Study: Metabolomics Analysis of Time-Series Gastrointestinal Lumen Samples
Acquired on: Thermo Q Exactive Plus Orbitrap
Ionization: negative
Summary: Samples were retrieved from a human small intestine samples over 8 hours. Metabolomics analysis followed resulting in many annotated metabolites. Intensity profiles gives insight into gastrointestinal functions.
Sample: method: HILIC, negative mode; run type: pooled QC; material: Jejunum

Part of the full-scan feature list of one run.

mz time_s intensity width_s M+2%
116.927 203 2.9e5 2 -
145.013 204 4.9e5 6 -
144.922 204 4.6e5 3 -
152.034 204 3.8e5 5 -
101.023 205 1.4e5 8 -
112.984 206 4.8e5 4 -
84.007 206 2.2e5 3 -
61.987 206 5.7e5 16 -
116.927 206 3.1e5 18 -
103.038 206 2.7e5 8 -
132.866 207 3.8e5 6 -
115.919 207 7.4e5 4 -
144.922 208 4.7e5 4 -
143.033 208 1.3e5 9 -
181.070 208 4.6e5 6 -
317.113 208 1.6e5 11 -
171.041 208 1.4e5 5 -
170.044 208 1.0e5 7 -
85.028 209 7.0e5 5 -
115.919 210 7.3e5 2 -
61.987 210 5.2e5 3 -
188.091 210 1.7e5 8 -
299.053 211 5.1e5 6 30
89.023 211 2.5e5 13 -
239.076 211 2.3e5 5 -
112.984 211 4.6e5 6 -
116.024 211 1.2e5 26 -
313.068 212 5.8e5 7 29
132.866 212 3.7e5 10 -
193.070 212 9.4e4 5 -
85.028 212 3.5e5 2 -
115.919 213 7.0e5 3 -
173.044 213 2.7e5 6 -
115.919 214 7.1e5 2 -
144.922 214 4.7e5 3 -
103.038 214 2.5e5 1 -
116.034 214 9.7e4 6 -
254.079 214 9.4e4 6 -
219.105 216 1.1e5 6 -
515.303 216 3.8e5 12 5
